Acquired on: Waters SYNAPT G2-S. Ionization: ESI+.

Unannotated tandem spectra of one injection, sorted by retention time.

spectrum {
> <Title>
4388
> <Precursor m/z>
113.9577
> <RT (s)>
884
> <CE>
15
<peak mz="72.0746" i="999"/>
}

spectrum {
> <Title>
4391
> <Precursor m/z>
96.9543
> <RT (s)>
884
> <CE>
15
<peak mz="60.0677" i="999"/>
<peak mz="63.9611" i="724"/>
<peak mz="64.9524" i="431"/>
<peak mz="66.9188" i="461"/>
}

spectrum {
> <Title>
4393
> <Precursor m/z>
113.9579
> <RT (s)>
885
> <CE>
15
<peak mz="55.2254" i="999"/>
<peak mz="62.7092" i="89"/>
<peak mz="110.8015" i="266"/>
}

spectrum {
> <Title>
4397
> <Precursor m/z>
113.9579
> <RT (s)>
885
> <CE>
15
<peak mz="55.7280" i="607"/>
<peak mz="60.9999" i="999"/>
<peak mz="94.0357" i="642"/>
}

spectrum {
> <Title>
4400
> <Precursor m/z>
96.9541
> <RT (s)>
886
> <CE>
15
<peak mz="59.0532" i="204"/>
<peak mz="68.0969" i="999"/>
<peak mz="79.0197" i="376"/>
<peak mz="94.0626" i="333"/>
}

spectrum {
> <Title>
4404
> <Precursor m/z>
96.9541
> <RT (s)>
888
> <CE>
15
<peak mz="85.4742" i="999"/>
}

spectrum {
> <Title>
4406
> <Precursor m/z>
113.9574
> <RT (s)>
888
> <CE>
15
<peak mz="84.3052" i="999"/>
}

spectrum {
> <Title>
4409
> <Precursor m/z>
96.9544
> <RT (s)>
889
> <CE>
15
<peak mz="55.6819" i="351"/>
<peak mz="56.8601" i="278"/>
<peak mz="58.5343" i="407"/>
<peak mz="59.8731" i="278"/>
<peak mz="60.7158" i="314"/>
<peak mz="67.6983" i="278"/>
<peak mz="70.7916" i="333"/>
<peak mz="71.4275" i="333"/>
<peak mz="73.6511" i="592"/>
<peak mz="74.8698" i="278"/>
<peak mz="75.8827" i="276"/>
<peak mz="80.8167" i="703"/>
<peak mz="83.4824" i="537"/>
<peak mz="89.1280" i="999"/>
<peak mz="94.0780" i="796"/>
}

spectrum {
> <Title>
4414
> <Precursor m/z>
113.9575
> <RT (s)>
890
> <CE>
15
<peak mz="73.9093" i="823"/>
<peak mz="102.9476" i="999"/>
}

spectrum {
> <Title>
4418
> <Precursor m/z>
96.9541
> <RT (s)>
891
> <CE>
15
<peak mz="51.7124" i="151"/>
<peak mz="51.7768" i="999"/>
<peak mz="53.9211" i="88"/>
<peak mz="54.9484" i="113"/>
<peak mz="56.8233" i="264"/>
<peak mz="60.6471" i="710"/>
<peak mz="61.8204" i="161"/>
<peak mz="62.3980" i="509"/>
<peak mz="63.5700" i="176"/>
<peak mz="65.0499" i="559"/>
<peak mz="67.8146" i="308"/>
<peak mz="70.5379" i="214"/>
<peak mz="70.6915" i="113"/>
<peak mz="74.4731" i="201"/>
<peak mz="80.6079" i="212"/>
<peak mz="81.6663" i="409"/>
<peak mz="82.4777" i="94"/>
<peak mz="95.3860" i="207"/>
}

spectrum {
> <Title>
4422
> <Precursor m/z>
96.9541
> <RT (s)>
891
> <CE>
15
<peak mz="53.2563" i="999"/>
}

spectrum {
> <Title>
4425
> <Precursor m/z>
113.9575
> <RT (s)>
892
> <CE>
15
<peak mz="65.7297" i="999"/>
}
